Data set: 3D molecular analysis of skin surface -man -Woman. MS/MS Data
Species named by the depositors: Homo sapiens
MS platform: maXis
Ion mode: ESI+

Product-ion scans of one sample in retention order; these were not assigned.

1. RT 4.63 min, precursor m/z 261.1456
{"mass": [120.0956,130.9693,161.0459,162.0371,170.0639,203.0299,204.9879], "relInt": [59,67,43,70,63,100,59]}

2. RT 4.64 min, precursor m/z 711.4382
{"mass": [117.0904,134.9959,233.1283,263.1167,290.9756,623.2103,630.9279,640.0211,648.9258,656.3468], "relInt": [72,79,100,64,66,67,61,91,63,63]}

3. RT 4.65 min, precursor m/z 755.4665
{"mass": [117.0904,135.0028,219.1190,251.0115,479.0114,623.3643,633.8098,668.0972,745.2631,747.2578], "relInt": [55,46,49,48,70,61,70,65,100,77]}

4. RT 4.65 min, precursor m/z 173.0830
{"mass": [97.9713,102.0902,120.0236,121.1007,125.1317,128.9868,130.0042,132.0051,171.0618], "relInt": [90,76,73,47,49,100,92,61,98]}

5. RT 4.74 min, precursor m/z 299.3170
{"mass": [112.1235,148.1233,179.0852,192.9963,216.9126,240.2323,241.2364,242.2410,243.0716,257.2435], "relInt": [5,4,6,5,4,100,12,6,6,4]}

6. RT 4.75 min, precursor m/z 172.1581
{"mass": [110.9762,128.1073,129.0726,131.9479,139.8916,142.1219,148.0264,152.9739,158.0026,168.1389], "relInt": [81,80,78,83,78,83,100,76,93,92]}

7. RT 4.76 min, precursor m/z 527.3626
{"mass": [109.0999,133.0898,146.0891,171.1385,172.1353,195.1389,449.2419,461.2705,505.7096,508.3035], "relInt": [23,26,21,100,23,22,23,61,22,22]}

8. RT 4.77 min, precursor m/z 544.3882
{"mass": [130.9966,171.1387,172.1399,240.2386,419.2047,475.0655,499.5184,512.0155,516.5048,527.3381], "relInt": [42,66,68,41,41,45,52,45,40,100]}

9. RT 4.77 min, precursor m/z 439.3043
{"mass": [133.0885,171.1370,172.1395,188.0123,260.8399,289.2025,290.2121,365.9112,398.1622,437.2279], "relInt": [15,100,13,13,14,43,14,14,14,14]}

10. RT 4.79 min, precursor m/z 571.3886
{"mass": [145.0817,171.1385,172.1433,189.1144,211.1350,216.1339,235.1466,285.8900,505.2935,554.1363], "relInt": [14,100,31,16,18,15,16,16,24,15]}

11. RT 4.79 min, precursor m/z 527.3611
{"mass": [133.0860,171.1395,172.1401,177.1083,195.1222,251.1469,271.1880,354.1292,366.2918,461.2695], "relInt": [15,100,30,15,14,23,14,14,15,22]}

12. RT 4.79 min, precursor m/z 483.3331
{"mass": [101.0635,171.1358,172.1391,189.1078,273.8647,289.1975,313.2074,333.2363,464.8132,481.3698], "relInt": [12,100,19,12,14,17,16,17,14,13]}

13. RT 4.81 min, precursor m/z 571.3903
{"mass": [145.0879,171.1374,172.1366,177.1176,215.1667,233.1372,456.9324,463.9340,506.3064,527.2866], "relInt": [20,100,27,19,17,18,20,19,18,18]}

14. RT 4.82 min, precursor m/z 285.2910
{"mass": [100.9954,110.9740,171.1351,181.1599,200.8696,240.2325,241.2347,267.2669,283.1498,285.2906], "relInt": [4,4,3,4,3,29,9,3,13,100]}

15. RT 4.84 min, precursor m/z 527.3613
{"mass": [133.0924,171.1384,172.1439,241.1181,252.1600,260.0274,303.2088,377.2558,471.0234,523.9286], "relInt": [28,100,24,23,30,33,25,28,32,28]}

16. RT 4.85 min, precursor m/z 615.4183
{"mass": [171.1377,177.1121,189.1169,259.2036,313.1898,333.2327,333.2835,549.3217,550.3118,571.2964], "relInt": [100,24,19,14,16,17,13,20,15,16]}

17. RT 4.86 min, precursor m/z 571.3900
{"mass": [133.0839,145.0855,171.1379,172.1410,215.1650,233.1404,244.0498,271.2042,377.2576,430.8990], "relInt": [12,13,100,33,13,13,13,14,17,13]}

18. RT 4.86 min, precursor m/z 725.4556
{"mass": [191.0719,254.2496,303.1520,397.1623,425.1650,581.0920,589.2886,637.3909,638.4010,642.2122], "relInt": [61,90,61,57,74,67,77,100,57,87]}

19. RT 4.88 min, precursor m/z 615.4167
{"mass": [133.0870,135.0050,171.1376,178.1174,189.1177,303.2095,303.2351,365.2682,425.0788,571.3965], "relInt": [28,17,100,25,29,21,17,17,15,17]}

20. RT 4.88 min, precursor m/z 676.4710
{"mass": [171.1412,205.9090,233.1353,259.1908,496.1001,537.2908,604.6204,641.3805,659.4204,660.4173], "relInt": [45,36,58,47,42,48,50,48,100,42]}

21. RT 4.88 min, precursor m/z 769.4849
{"mass": [208.1476,229.1535,256.8481,257.1352,313.1511,329.0834,429.8382,632.3877,745.1486,767.8308], "relInt": [94,100,79,94,89,85,75,79,81,91]}

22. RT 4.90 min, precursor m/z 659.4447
{"mass": [131.0717,149.0108,171.1382,177.1145,189.1177,239.1450,251.1532,303.2108,419.2329,459.2790], "relInt": [21,20,100,19,27,31,19,25,20,19]}

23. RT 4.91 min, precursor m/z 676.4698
{"mass": [134.0911,266.9776,272.1978,359.2357,368.9926,372.2254,459.2150,599.0121,658.9536,659.4194], "relInt": [74,80,73,70,80,77,71,74,83,100]}

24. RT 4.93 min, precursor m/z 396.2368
{"mass": [171.1346,189.1133,213.1868,216.0608,265.1214,330.1599,355.1935,393.2071,394.2143,394.7078], "relInt": [86,95,69,67,69,72,65,79,100,74]}

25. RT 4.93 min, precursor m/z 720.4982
{"mass": [133.0885,171.1364,234.1683,257.8089,272.8910,528.9871,581.3158,637.3710,660.9217,712.3284], "relInt": [100,93,78,97,80,71,83,69,76,75]}

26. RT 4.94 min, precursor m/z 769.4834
{"mass": [95.0569,226.8941,259.1170,300.1835,320.6703,515.2980,556.7949,569.3152,625.3448,686.0714], "relInt": [68,69,67,64,59,68,58,58,100,58]}

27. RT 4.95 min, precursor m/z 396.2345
{"mass": [133.0862,158.8841,171.1380,226.1306,283.1916,312.1870,369.8952,372.2484,374.0971,393.2148], "relInt": [42,32,100,42,33,28,37,46,35,37]}

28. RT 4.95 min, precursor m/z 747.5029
{"mass": [171.1368,217.1119,219.1218,233.1433,234.1469,321.9221,497.3278,588.2360,631.9523,646.3531], "relInt": [100,28,37,36,31,28,29,28,44,29]}

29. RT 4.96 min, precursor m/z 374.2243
{"mass": [127.1158,171.1319,189.0448,242.9165,280.1630,331.0244,371.2357,371.7956,372.1908,372.2177], "relInt": [64,67,82,64,92,62,65,100,89,94]}

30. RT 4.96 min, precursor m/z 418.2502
{"mass": [133.0839,171.1388,172.1406,231.8358,240.1213,264.8945,293.1856,353.1190,393.1793,415.2380], "relInt": [72,100,70,81,76,67,61,79,69,66]}
